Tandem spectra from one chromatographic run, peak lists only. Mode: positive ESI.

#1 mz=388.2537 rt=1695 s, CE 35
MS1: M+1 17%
[371.203, 100]; [372.232, 12]

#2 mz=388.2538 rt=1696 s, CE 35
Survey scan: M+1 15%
[371.179, 100]; [372.247, 14]

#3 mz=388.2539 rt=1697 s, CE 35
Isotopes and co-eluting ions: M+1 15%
[371.217, 100]; [372.281, 11]

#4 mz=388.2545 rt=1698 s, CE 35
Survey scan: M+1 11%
[371.148, 100]; [372.141, 12]

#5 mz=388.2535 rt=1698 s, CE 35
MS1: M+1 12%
[371.275, 100]; [372.223, 11]

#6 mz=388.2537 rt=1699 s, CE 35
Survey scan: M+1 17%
[371.187, 100]; [372.271, 13]

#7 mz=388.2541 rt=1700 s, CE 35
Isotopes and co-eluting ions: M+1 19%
[371.192, 100]; [372.247, 13]

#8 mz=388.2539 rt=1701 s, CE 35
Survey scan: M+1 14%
[371.193, 100]; [372.264, 12]

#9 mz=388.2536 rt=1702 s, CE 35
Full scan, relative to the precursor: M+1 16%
[371.217, 100]; [372.243, 12]

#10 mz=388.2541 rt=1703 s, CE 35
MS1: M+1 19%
[371.178, 100]; [372.172, 11]

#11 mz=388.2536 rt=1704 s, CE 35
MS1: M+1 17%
[371.157, 100]; [372.248, 15]

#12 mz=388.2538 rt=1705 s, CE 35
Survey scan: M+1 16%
[371.198, 100]; [372.284, 13]

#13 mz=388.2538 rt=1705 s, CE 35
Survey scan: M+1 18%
[371.174, 100]; [372.186, 12]

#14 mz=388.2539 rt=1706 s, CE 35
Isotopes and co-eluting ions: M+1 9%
[371.173, 100]; [372.286, 12]

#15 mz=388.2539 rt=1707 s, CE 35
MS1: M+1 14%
[371.224, 100]; [372.235, 11]

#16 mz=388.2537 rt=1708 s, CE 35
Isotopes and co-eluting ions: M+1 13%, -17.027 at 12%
[371.255, 100]; [372.310, 10]

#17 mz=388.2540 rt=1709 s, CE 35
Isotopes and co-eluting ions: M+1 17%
[371.176, 100]; [372.253, 13]

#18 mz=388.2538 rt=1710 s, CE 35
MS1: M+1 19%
[371.194, 100]; [372.194, 14]

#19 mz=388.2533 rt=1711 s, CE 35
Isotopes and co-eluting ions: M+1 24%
[371.190, 100]; [372.265, 12]

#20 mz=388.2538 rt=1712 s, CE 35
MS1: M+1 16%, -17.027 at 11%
[371.207, 100]; [372.188, 14]

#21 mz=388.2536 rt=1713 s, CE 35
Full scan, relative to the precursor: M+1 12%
[371.165, 100]; [372.172, 14]

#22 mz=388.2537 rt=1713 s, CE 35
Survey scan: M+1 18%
[371.226, 100]; [372.264, 12]

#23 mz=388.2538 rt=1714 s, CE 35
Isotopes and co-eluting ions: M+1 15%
[371.183, 100]; [372.153, 15]

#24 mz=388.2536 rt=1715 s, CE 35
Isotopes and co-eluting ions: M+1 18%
[371.204, 100]; [372.256, 13]

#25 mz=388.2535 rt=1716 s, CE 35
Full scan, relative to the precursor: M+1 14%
[371.174, 100]; [372.261, 11]

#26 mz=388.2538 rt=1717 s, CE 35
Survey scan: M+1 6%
[371.215, 100]; [372.300, 14]

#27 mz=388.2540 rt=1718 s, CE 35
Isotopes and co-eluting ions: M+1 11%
[371.184, 100]; [372.184, 12]

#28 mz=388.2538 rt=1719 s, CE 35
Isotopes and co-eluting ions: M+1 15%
[371.184, 100]; [372.169, 13]

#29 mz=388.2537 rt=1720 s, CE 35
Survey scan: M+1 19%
[371.161, 100]; [372.183, 13]

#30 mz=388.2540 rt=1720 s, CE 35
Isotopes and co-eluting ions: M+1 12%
[371.226, 100]; [372.216, 10]

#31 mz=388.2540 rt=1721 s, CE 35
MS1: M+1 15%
[371.267, 100]; [372.221, 12]

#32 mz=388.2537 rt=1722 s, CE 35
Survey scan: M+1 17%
[371.198, 100]; [372.281, 14]

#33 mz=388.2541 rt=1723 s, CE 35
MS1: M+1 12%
[371.173, 100]; [372.269, 14]

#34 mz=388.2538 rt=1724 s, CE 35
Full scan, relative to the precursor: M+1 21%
[371.197, 100]; [372.276, 12]

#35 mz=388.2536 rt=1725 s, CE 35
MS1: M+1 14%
[371.179, 100]; [372.175, 11]

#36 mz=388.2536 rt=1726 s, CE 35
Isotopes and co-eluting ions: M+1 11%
[371.176, 100]; [372.243, 14]

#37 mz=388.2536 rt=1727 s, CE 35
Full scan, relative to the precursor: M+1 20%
[371.214, 100]; [372.262, 12]

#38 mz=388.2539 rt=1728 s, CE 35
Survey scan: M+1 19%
[371.186, 100]; [372.291, 13]

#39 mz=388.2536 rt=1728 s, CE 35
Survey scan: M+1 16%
[371.164, 100]; [372.200, 11]

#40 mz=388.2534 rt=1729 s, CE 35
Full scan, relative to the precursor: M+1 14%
[371.169, 100]; [372.262, 12]

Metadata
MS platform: LTQ-FT (Thermo Fisher Scientific)
This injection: blank or medium control
Title: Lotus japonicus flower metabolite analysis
